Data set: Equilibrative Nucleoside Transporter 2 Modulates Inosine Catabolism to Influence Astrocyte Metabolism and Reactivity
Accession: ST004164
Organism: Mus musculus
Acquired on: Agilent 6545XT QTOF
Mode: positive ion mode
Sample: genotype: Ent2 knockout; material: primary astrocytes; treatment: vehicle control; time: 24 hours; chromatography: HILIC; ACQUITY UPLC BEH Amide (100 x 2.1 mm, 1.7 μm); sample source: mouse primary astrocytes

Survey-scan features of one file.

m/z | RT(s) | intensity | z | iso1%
1000.693 | 456 | 1.1e3 | - | -
834.079 | 456 | 8.8e2 | 1 | 83
1034.692 | 456 | 8.1e2 | - | -
1030.494 | 456 | 7.2e2 | - | -
1009.297 | 456 | 7.2e2 | - | -
736.355 | 456 | 6.9e2 | - | -
852.423 | 456 | 6.8e2 | - | -
840.749 | 456 | 6.6e2 | - | -
1009.498 | 456 | 6.4e2 | 1 | 58
730.795 | 456 | 6.2e2 | - | -
725.074 | 456 | 6.0e2 | - | -
739.641 | 456 | 5.6e2 | - | -
718.643 | 456 | 5.5e2 | - | -
724.502 | 456 | 5.4e2 | - | -
1035.092 | 456 | 5.2e2 | - | -
1026.090 | 456 | 5.1e2 | - | -
857.576 | 456 | 5.0e2 | 2 | 149
1013.096 | 456 | 5.0e2 | - | -
721.788 | 456 | 4.9e2 | - | -
1008.893 | 456 | 4.9e2 | 1 | 93
1005.089 | 456 | 4.8e2 | - | -
739.784 | 456 | 4.8e2 | - | -
1026.690 | 456 | 4.5e2 | - | -
869.919 | 456 | 4.5e2 | - | -
736.500 | 456 | 4.4e2 | - | -
842.415 | 456 | 4.4e2 | - | -
718.784 | 456 | 4.2e2 | - | -
854.416 | 456 | 4.1e2 | - | -
626.815 | 456 | 4.0e2 | - | -
854.246 | 456 | 3.2e2 | - | -
870.085 | 456 | 3.2e2 | - | -
153.091 | 456 | 3.1e2 | - | -
1043.495 | 456 | 3.1e2 | - | -
1012.895 | 456 | 3.1e2 | - | -
623.942 | 457 | 1.2e3 | 2 | 57
1030.294 | 457 | 1.1e3 | - | -
831.416 | 457 | 9.7e2 | - | -
721.502 | 457 | 9.1e2 | - | -
735.785 | 457 | 8.3e2 | - | -
724.788 | 457 | 8.3e2 | - | -
838.080 | 457 | 8.1e2 | 3 | 76
716.072 | 457 | 6.8e2 | - | -
713.791 | 457 | 6.6e2 | - | -
1009.097 | 457 | 6.6e2 | 1 | 54
715.930 | 457 | 6.4e2 | - | -
715.070 | 457 | 5.4e2 | - | -
733.355 | 457 | 5.2e2 | - | -
852.257 | 457 | 5.1e2 | 3 | 80
1018.895 | 457 | 4.5e2 | - | -
739.499 | 457 | 4.4e2 | - | -
871.409 | 457 | 4.3e2 | - | -
1035.492 | 457 | 4.2e2 | - | -
624.567 | 457 | 3.9e2 | - | -
1022.702 | 457 | 3.9e2 | - | -
844.750 | 457 | 3.8e2 | 3 | 153
1008.694 | 457 | 3.4e2 | - | -
718.925 | 457 | 3.4e2 | - | -
747.208 | 457 | 3.2e2 | - | -
79.054 | 457 | 3.1e2 | - | -
844.580 | 457 | 4.1e2 | - | -
832.752 | 457 | 3.8e2 | - | -
716.358 | 458 | 5.2e2 | - | -
375.098 | 458 | 4.3e2 | - | -
1071.707 | 458 | 3.9e2 | - | -
857.267 | 459 | 3.2e2 | - | -
262.178 | 460 | 2.5e2 | - | -
140.126 | 460 | 3.7e2 | - | -
281.048 | 460 | 3.6e2 | - | -
153.138 | 461 | 4.0e2 | - | -
165.054 | 461 | 2.7e2 | - | -
144.102 | 461 | 4.3e2 | - | -
139.075 | 462 | 3.8e2 | - | -
180.998 | 462 | 3.4e2 | - | -
712.505 | 463 | 1.7e3 | - | -
712.076 | 463 | 1.2e3 | - | -
712.649 | 463 | 8.6e2 | - | -
830.585 | 463 | 7.8e2 | 3 | 151
996.702 | 463 | 6.6e2 | - | -
712.793 | 463 | 5.6e2 | - | -
997.103 | 463 | 5.1e2 | - | -
996.501 | 463 | 5.0e2 | - | -
101.060 | 463 | 5.0e2 | - | -
830.421 | 463 | 3.6e2 | 1 | 83
712.363 | 463 | 1.7e3 | - | -
175.119 | 463 | 1.0e3 | - | -
830.754 | 463 | 9.3e2 | 3 | 81
482.269 | 463 | 6.9e2 | - | -
996.902 | 463 | 5.9e2 | - | -
623.444 | 463 | 5.9e2 | - | -
711.934 | 463 | 5.1e2 | - | -
623.194 | 463 | 4.5e2 | - | -
113.115 | 463 | 4.1e2 | - | -
156.961 | 463 | 2.8e2 | - | -
623.568 | 464 | 7.2e2 | - | -
623.318 | 464 | 6.3e2 | - | -
1071.707 | 464 | 4.8e2 | - | -
122.096 | 465 | 3.2e2 | - | -
82.998 | 466 | 3.5e2 | - | -
121.064 | 466 | 2.8e2 | - | -
90.110 | 467 | 3.9e2 | - | -
132.076 | 467 | 3.8e2 | - | -
172.181 | 467 | 4.0e2 | - | -
128.126 | 467 | 3.6e2 | - | -
956.962 | 468 | 3.1e2 | - | -
112.076 | 469 | 3.1e2 | - | -
111.044 | 469 | 2.6e2 | - | -
156.148 | 471 | 3.9e2 | - | -
229.154 | 472 | 4.3e2 | - | -
130.159 | 472 | 3.6e2 | - | -
137.097 | 473 | 4.1e2 | - | -
116.071 | 473 | 4.4e2 | - | -
203.222 | 474 | 1.1e3 | - | -
136.062 | 475 | 6.3e2 | - | -
155.069 | 475 | 3.3e2 | - | -
218.185 | 475 | 4.7e2 | - | -
90.110 | 475 | 3.0e2 | - | -
142.142 | 477 | 4.2e2 | - | -
180.997 | 477 | 3.3e2 | - | -
109.064 | 477 | 4.0e2 | - | -
780.791 | 477 | 2.9e2 | - | -
100.075 | 477 | 2.6e2 | - | -
122.096 | 478 | 3.1e2 | - | -
128.071 | 478 | 2.9e2 | - | -
82.997 | 478 | 2.9e2 | - | -
206.653 | 479 | 6.1e2 | - | -
79.054 | 479 | 3.3e2 | - | -
140.126 | 479 | 3.0e2 | - | -
147.168 | 479 | 5.4e2 | - | -
200.094 | 479 | 4.1e2 | - | -
250.986 | 479 | 3.2e2 | - | -
954.741 | 480 | 7.9e2 | - | -
152.070 | 480 | 4.5e2 | - | -
716.561 | 480 | 4.4e2 | - | -
153.091 | 480 | 3.1e2 | - | -
137.097 | 481 | 3.2e2 | - | -
952.188 | 481 | 7.8e2 | - | -
956.627 | 481 | 4.8e2 | - | -
303.214 | 481 | 3.8e2 | - | -
956.514 | 481 | 3.5e2 | - | -
1071.835 | 482 | 9.6e2 | - | -
859.568 | 482 | 5.3e2 | - | -
1076.583 | 482 | 3.4e2 | - | -
1074.708 | 482 | 2.6e2 | - | -
375.097 | 482 | 2.5e2 | - | -
1072.086 | 482 | 4.5e2 | - | -
857.169 | 483 | 7.8e2 | - | -
716.471 | 483 | 4.7e2 | - | -
157.169 | 483 | 2.5e2 | - | -
779.337 | 483 | 1.7e3 | - | -
1071.585 | 483 | 1.2e3 | - | -
1074.456 | 483 | 5.8e2 | - | -
954.630 | 483 | 3.6e2 | - | -
955.187 | 484 | 1.1e3 | - | -
859.669 | 484 | 6.0e2 | - | -
857.370 | 484 | 1.5e3 | 2 | 55
857.269 | 484 | 1.3e3 | - | -
714.977 | 484 | 9.1e2 | - | -
956.960 | 484 | 6.4e2 | - | -
1074.207 | 484 | 5.6e2 | - | -
957.515 | 484 | 5.3e2 | - | -
955.522 | 484 | 4.8e2 | - | -
783.425 | 484 | 4.5e2 | - | -
714.392 | 484 | 4.1e2 | - | -
779.245 | 485 | 8.3e2 | - | -
714.727 | 485 | 1.4e3 | - | -
779.884 | 485 | 1.3e3 | - | -
1071.209 | 485 | 7.3e2 | - | -
780.065 | 485 | 6.0e2 | - | -
783.151 | 485 | 4.0e2 | - | -
782.968 | 485 | 3.9e2 | - | -
122.095 | 485 | 3.3e2 | - | -
1073.957 | 485 | 3.0e2 | - | -
857.471 | 486 | 1.5e3 | - | -
714.560 | 486 | 1.1e3 | 3 | 101
781.790 | 486 | 6.4e2 | - | -
953.190 | 486 | 5.8e2 | - | -
115.076 | 486 | 4.6e2 | - | -
1071.083 | 486 | 4.2e2 | - | -
957.183 | 486 | 4.2e2 | - | -
144.102 | 486 | 3.0e2 | - | -
857.571 | 486 | 1.3e3 | - | -
955.075 | 486 | 1.2e3 | - | -
954.852 | 486 | 1.0e3 | - | -
781.699 | 486 | 8.5e2 | - | -
955.298 | 486 | 8.4e2 | - | -
956.849 | 486 | 5.2e2 | - | -
783.516 | 486 | 4.2e2 | - | -
959.289 | 486 | 2.8e2 | - | -
954.963 | 487 | 1.3e3 | - | -
714.644 | 487 | 1.3e3 | - | -
953.078 | 487 | 1.1e3 | - | -
714.476 | 487 | 7.1e2 | - | -
1074.582 | 487 | 6.1e2 | - | -
783.334 | 487 | 3.1e2 | - | -
781.609 | 487 | 7.7e2 | - | -
153.138 | 487 | 4.2e2 | - | -
909.941 | 488 | 1.1e3 | - | -
781.427 | 488 | 7.1e2 | - | -
857.771 | 488 | 6.8e2 | - | -
909.718 | 488 | 4.0e2 | - | -
